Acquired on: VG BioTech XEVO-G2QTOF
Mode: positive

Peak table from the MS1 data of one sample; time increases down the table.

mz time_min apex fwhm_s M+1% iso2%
130.020 1.54 1.5e2 1 - -
182.986 1.54 1.3e2 1 - -
246.098 1.54 2.1e2 3 - -
111.007 1.54 3.2e2 6 - -
381.085 1.54 1.5e2 2 - -
166.070 1.54 1.2e2 2 - -
263.958 1.55 2.6e2 1 - -
127.038 1.55 1.8e2 2 - -
144.066 1.55 1.1e2 2 - -
102.056 1.55 1.1e2 2 - -
160.110 1.56 3.6e2 1 - -
144.061 1.56 1.1e2 2 - -
123.055 1.56 2.2e2 4 - -
230.995 1.56 2.0e2 2 - -
148.061 1.56 1.9e2 2 - -
186.950 1.56 1.3e2 2 - -
182.984 1.56 1.2e2 1 - -
175.019 1.57 1.3e2 1 - -
186.959 1.57 1.4e2 2 - -
165.053 1.57 2.4e2 1 - -
120.065 1.57 2.2e2 1 - -
664.121 1.58 1.4e2 1 - -
263.960 1.58 2.0e2 2 - -
428.042 1.58 1.6e2 4 - -
159.964 1.58 1.4e2 1 - -
120.068 1.58 1.4e2 1 - -
142.083 1.58 1.2e2 1 - -
175.023 1.58 1.8e2 1 - -
98.983 1.58 2.3e2 1 - -
246.100 1.58 1.7e2 1 - -
143.122 1.58 1.3e2 2 - -
114.970 1.58 1.2e2 2 - -
162.075 1.59 1.9e2 3 - -
184.985 1.59 1.5e2 2 - -
188.093 1.59 3.5e2 1 - -
113.961 1.59 1.7e2 2 - -
182.080 1.59 2.2e2 2 - -
120.064 1.59 1.9e2 1 - -
179.048 1.60 1.3e2 3 - -
256.131 1.60 2.4e2 2 - -
169.980 1.60 1.4e2 1 - -
114.055 1.60 1.4e2 1 - -
193.930 1.60 1.2e2 1 - -
184.989 1.61 1.4e2 1 - -
118.941 1.61 1.4e2 1 - -
143.127 1.61 1.4e2 2 - -
381.078 1.62 1.9e2 2 - -
188.088 1.62 1.3e2 3 - -
160.106 1.62 1.8e2 2 - -
157.008 1.62 1.3e2 1 - -
98.980 1.62 1.1e2 2 - -
256.126 1.62 2.2e2 2 - -
157.017 1.63 1.3e2 1 - -
186.956 1.63 1.6e2 5 - -
165.052 1.63 2.1e2 2 - -
113.964 1.64 2.3e2 5 - -
120.065 1.64 1.3e2 1 - -
157.013 1.64 2.2e2 4 - -
190.073 1.65 1.2e2 3 - -
172.062 1.65 1.2e2 3 - -
148.064 1.66 1.4e2 4 - -
130.009 1.66 1.1e2 3 - -
113.961 1.69 1.7e2 4 - -
114.971 1.71 1.2e2 2 - -
139.005 1.71 2.4e2 1 - -
182.982 1.72 1.5e2 6 - -
190.071 1.72 2.1e2 5 - -
148.061 1.72 1.7e2 3 - -
230.979 1.72 1.2e2 1 - -
113.962 1.73 2.5e2 8 - -
213.981 1.73 1.5e2 1 - -
159.966 1.73 1.2e2 2 - -
186.955 1.74 2.0e2 9 - -
230.984 1.74 2.0e2 2 - -
183.084 1.75 2.2e2 4 - -
332.132 1.75 2.0e2 3 - -
113.034 1.75 1.2e2 2 - -
179.049 1.75 1.2e2 5 - -
116.069 1.76 2.0e2 5 - -
73.029 1.76 1.4e2 3 - -
123.048 1.76 1.6e2 2 - -
245.980 1.76 1.6e2 3 - -
407.995 1.76 1.5e2 2 - -
84.042 1.76 1.1e2 4 - -
228.122 1.77 3.4e2 2 - -
147.045 1.77 3.0e2 2 - -
289.971 1.77 2.6e2 3 - -
139.000 1.77 2.2e2 3 - -
102.032 1.77 1.5e2 2 - -
189.958 1.77 1.8e2 2 - -
261.940 1.77 1.8e2 6 - -
308.083 1.78 2.7e2 6 - -
123.043 1.78 2.3e2 6 - -
241.157 1.78 1.6e2 6 - -
113.031 1.78 1.3e2 2 - -
157.014 1.78 1.3e2 3 - -
189.955 1.79 1.5e2 5 - -
613.156 1.79 1.5e2 5 - -
166.071 1.79 1.4e2 6 - -
355.068 1.80 1.7e2 1 - -
170.043 1.80 1.9e2 6 - -
113.966 1.80 1.3e2 5 - -
193.066 1.80 1.2e2 6 - -
122.071 1.81 1.3e2 5 - -
170.067 1.81 1.2e2 3 - -
176.091 1.81 1.9e2 6 - -
130.086 1.81 1.8e2 2 - -
298.571 1.81 1.4e2 3 - -
114.973 1.84 1.2e2 4 - -
142.118 1.85 1.6e2 4 - -
98.984 1.85 1.4e2 4 - -
182.985 1.85 1.6e2 4 - -
169.974 1.85 1.4e2 4 - -
176.038 1.86 3.4e2 4 - -
111.020 1.86 2.1e2 2 - -
171.993 1.87 1.8e2 3 - -
206.104 1.87 1.4e2 2 - -
154.990 1.87 1.2e2 6 - -
147.931 1.87 1.2e2 3 - -
169.978 1.88 1.9e2 2 - -
110.019 1.88 1.6e2 4 - -
275.566 1.88 1.2e2 3 - -
186.952 1.89 2.0e2 2 - -
111.018 1.89 1.1e2 2 - -
284.095 1.90 3.0e2 2 - -
171.995 1.91 1.6e2 2 - -
308.098 1.91 1.3e2 2 - -
182.986 1.92 2.8e2 1 - -
137.046 1.92 1.8e2 3 - -
308.085 1.92 2.1e2 2 - -
130.049 1.92 1.9e2 2 - -
186.955 1.92 1.9e2 3 - -
143.033 1.93 2.2e2 3 - -
129.018 1.93 1.9e2 1 - -
308.093 1.93 1.8e2 2 - -
284.099 1.93 2.9e2 2 - -
186.959 1.93 2.1e2 1 - -
267.100 1.93 1.1e2 2 - -
113.964 1.93 2.4e2 3 - -
171.991 1.93 2.2e2 1 - -
268.103 1.94 2.9e2 1 - -
184.986 1.94 1.7e2 1 - -
112.017 1.94 1.2e2 2 - -
411.071 1.94 2.4e2 1 - -
147.930 1.94 1.1e2 1 - -
138.054 1.94 2.9e2 2 - -
182.981 1.95 2.1e2 1 - -
307.078 1.95 2.3e2 2 - -
129.016 1.95 2.0e2 4 - -
164.041 1.96 3.0e2 1 - -
111.017 1.96 2.5e2 1 - -
189.091 1.96 2.0e2 2 - -
230.948 1.96 1.1e2 5 - -
98.982 1.97 1.5e2 3 - -
202.954 1.98 3.4e2 6 - -
268.102 1.98 1.2e2 4 - -
337.095 2.00 2.9e2 4 - -
203.079 2.00 2.7e2 4 - -
147.067 2.00 1.7e2 3 - -
467.065 2.00 1.6e2 3 - -
197.073 2.00 1.2e2 3 - -
111.983 2.00 1.1e2 4 - -
313.089 2.01 2.4e2 5 - -
186.954 2.01 2.4e2 2 - -
353.080 2.01 2.0e2 4 - -
139.039 2.01 1.5e2 4 - -
180.089 2.01 1.8e2 2 - -
467.046 2.01 1.5e2 4 - -
426.027 2.02 3.0e2 4 - -
164.044 2.02 2.3e2 5 - -
180.085 2.02 1.8e2 3 - -
130.048 2.02 1.4e2 7 - -
605.238 2.02 3.3e2 5 - -
313.095 2.02 1.8e2 7 - -
127.040 2.03 1.2e2 4 - -
169.976 2.03 2.6e2 3 - -
186.957 2.04 2.2e2 2 - -
230.101 2.04 2.1e2 3 - -
157.051 2.04 2.0e2 2 - -
110.022 2.04 1.7e2 2 - -
154.990 2.04 1.5e2 2 - -
120.081 2.04 2.6e2 2 - -
307.087 2.04 1.8e2 2 - -
171.994 2.04 1.4e2 1 - -
305.064 2.05 3.5e2 4 - -
209.094 2.05 2.2e2 2 - -
144.063 2.05 1.6e2 3 - -
182.986 2.05 3.6e2 4 - -
116.070 2.05 2.3e2 1 - -
163.084 2.05 1.9e2 1 - -
605.254 2.05 1.2e2 2 - -
110.019 2.06 1.9e2 2 - -
371.147 2.06 1.6e2 1 - -
111.021 2.06 1.6e2 3 - -
307.078 2.06 1.7e2 2 - -
129.017 2.06 1.8e2 2 - -
233.982 2.06 1.7e2 1 - -
411.073 2.06 1.6e2 2 - -
152.082 2.07 1.2e2 1 - -
539.117 2.07 1.2e2 1 - -
